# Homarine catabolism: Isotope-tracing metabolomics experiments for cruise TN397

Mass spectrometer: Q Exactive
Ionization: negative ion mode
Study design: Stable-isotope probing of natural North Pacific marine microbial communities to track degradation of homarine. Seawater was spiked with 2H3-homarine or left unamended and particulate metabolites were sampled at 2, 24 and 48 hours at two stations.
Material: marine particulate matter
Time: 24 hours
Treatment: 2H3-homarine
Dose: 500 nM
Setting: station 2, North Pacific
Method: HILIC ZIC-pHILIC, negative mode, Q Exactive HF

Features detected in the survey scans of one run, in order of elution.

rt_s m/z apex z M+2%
209 150.030 8.2e4 - -
209 249.098 4.6e4 - -
210 164.071 1.7e5 - -
210 239.106 7.7e4 - -
210 230.105 6.3e4 - -
210 171.138 6.3e4 - -
210 238.128 6.3e4 - -
210 103.029 5.7e4 - -
210 61.027 1.2e5 - -
212 115.039 4.3e5 - -
212 111.008 7.6e4 - -
212 61.998 1.5e5 - -
213 87.008 2.9e5 - -
213 134.059 9.6e4 - -
213 228.089 8.5e4 - -
213 96.019 7.6e4 - -
213 200.057 4.9e4 - -
213 229.084 4.8e4 - -
213 152.082 4.6e4 - -
214 139.006 7.9e4 - -
214 211.912 7.3e4 - -
215 248.766 1.0e5 - -
215 68.024 7.6e4 - -
216 85.003 5.2e4 - -
217 172.957 9.6e4 - -
218 61.027 1.0e5 - -
218 152.038 5.6e4 - -
219 93.033 3.6e5 - -
219 214.080 1.0e5 - -
220 191.057 4.5e4 - -
222 125.071 6.3e4 - -
222 126.030 5.5e4 - -
222 97.003 5.2e4 - -
223 93.019 5.4e4 - -
223 128.034 6.4e4 - -
223 241.084 5.4e4 - -
223 226.970 5.4e4 - -
223 243.100 4.5e4 - -
224 99.008 5.6e4 - -
224 176.057 5.4e4 - -
226 113.023 5.5e4 - -
226 249.178 5.4e4 - -
226 221.154 5.3e4 - -
228 134.046 2.0e5 - -
228 61.027 9.3e4 - -
228 117.019 8.9e4 - -
228 176.093 4.9e4 - -
229 94.003 9.3e4 - -
229 110.071 5.1e4 - -
230 80.024 6.0e4 - -
230 249.045 5.0e4 - -
231 100.003 8.9e4 - -
231 163.076 8.6e4 - -
231 191.093 8.1e4 - -
231 215.093 7.5e4 - -
232 122.035 4.6e5 - -
232 156.056 1.0e5 - -
232 213.089 9.8e4 - -
232 169.051 9.4e4 - -
232 123.019 8.5e4 - -
232 201.089 8.4e4 - -
232 205.072 7.5e4 - -
232 99.055 5.5e4 - -
233 211.097 1.1e5 - -
233 230.105 5.3e4 - -
233 101.034 6.7e4 - -
233 112.039 6.4e4 - -
234 61.001 3.7e5 - -
234 311.169 7.5e4 - -
234 66.017 5.7e4 - -
234 248.901 5.2e4 - -
234 112.014 5.0e4 - -
235 62.012 1.3e5 - -
235 164.046 8.8e4 - -
235 150.030 6.9e4 - -
235 136.947 6.0e4 - -
236 61.978 1.1e5 - -
236 293.176 8.9e4 - -
237 62.013 1.5e5 - -
237 77.968 5.5e4 - -
239 147.030 7.3e4 - -
240 115.075 2.8e5 - -
240 101.060 2.6e5 - -
240 112.050 6.6e4 - -
240 249.098 6.4e4 - -
241 61.036 1.2e5 - -
242 87.044 5.6e5 - -
242 134.046 2.2e5 - -
242 115.006 6.3e4 - -
242 239.140 5.3e4 - -
242 82.960 4.9e4 - -
243 61.961 2.5e5 - -
243 146.965 1.9e5 - -
243 179.057 7.1e4 - -
243 63.999 1.0e5 - -
245 273.076 1.4e5 - -
245 61.005 7.7e4 - -
245 100.003 6.5e4 - -
245 124.088 6.0e4 - -
246 62.984 4.3e5 - -
246 209.949 3.4e5 - -
246 129.018 1.8e5 - -
246 121.059 9.2e4 - -
246 146.054 8.2e4 - -
246 157.011 6.4e4 - -
247 111.019 3.6e5 - -
247 336.328 9.4e4 - -
248 156.056 1.5e5 - -
248 187.073 9.4e4 - -
248 132.039 6.3e4 - -
248 191.057 4.7e4 - -
251 76.987 4.2e5 - -
252 199.170 6.2e4 - -
253 99.008 7.6e4 - -
253 238.128 6.6e4 - -
254 171.138 7.6e4 - -
254 112.050 5.6e4 - -
255 179.057 8.0e4 - -
255 80.916 6.5e4 - -
255 100.984 7.5e4 - -
255 249.098 6.4e4 - -
255 61.222 5.8e4 - -
256 148.070 4.6e4 - -
257 227.202 5.3e4 - -
258 248.766 1.0e5 - -
258 336.328 8.4e4 - -
258 249.177 6.5e4 - -
258 176.046 6.0e4 - -
258 205.072 5.4e4 - -
259 249.183 4.8e4 - -
260 214.081 1.1e5 - -
260 221.154 6.3e4 - -
260 241.084 4.3e4 - -
261 144.056 3.1e5 - -
261 84.019 2.2e5 - -
261 158.046 1.8e5 - -
261 94.040 1.7e5 - -
261 80.024 1.1e5 - -
261 117.019 1.0e5 - -
261 199.062 7.3e4 - -
261 178.062 6.0e4 - -
261 96.019 5.9e4 - -
261 172.070 5.3e4 - -
261 134.054 4.8e4 - -
262 146.046 1.1e5 - -
262 100.003 4.6e4 - -
263 61.027 9.4e4 - -
264 68.024 8.9e4 - -
264 239.140 7.8e4 - -
264 119.048 7.1e4 - -
264 189.089 7.1e4 - -
264 93.020 6.6e4 - -
264 224.094 6.5e4 - -
264 158.035 6.0e4 - -
264 62.984 5.5e4 - -
264 173.057 5.3e4 - -
265 151.062 1.3e5 - -
265 166.062 9.4e4 - -
266 204.089 1.3e5 - -
266 126.030 8.4e4 - -
266 132.019 7.7e4 - -
266 137.054 7.1e4 - -
266 135.019 6.7e4 - -
266 149.082 1.1e5 - -
266 239.113 4.5e4 - -
268 202.073 1.8e5 - -
268 110.043 1.7e5 - -
268 146.035 1.6e5 - -
268 164.082 1.3e5 - -
268 139.062 6.8e4 - -
268 190.073 2.2e5 - -
268 213.089 1.8e5 - -
268 183.067 1.4e5 - -
268 134.059 1.3e5 - -
268 169.051 1.3e5 - -
268 188.093 1.3e5 - -
268 143.035 1.1e5 - -
268 146.054 1.1e5 - -
268 94.003 1.0e5 - -
268 243.100 9.3e4 - -
268 97.003 8.4e4 - -
268 103.029 8.2e4 - -
268 193.073 8.2e4 - -
268 172.070 7.1e4 - -
268 154.061 7.1e4 - -
268 108.032 6.3e4 - -
268 122.054 5.4e4 - -
268 107.060 4.7e4 - -
269 80.916 7.6e4 - -
270 117.091 8.9e4 - -
270 78.918 6.0e4 - -
271 159.067 5.7e5 - -
271 116.024 3.7e5 - -
271 144.056 3.4e5 - -
271 123.067 2.6e5 - -
271 165.077 2.1e5 - -
271 160.062 2.0e5 - -
271 225.089 1.7e5 - -
271 117.045 1.1e5 - -
271 159.077 8.7e4 - -
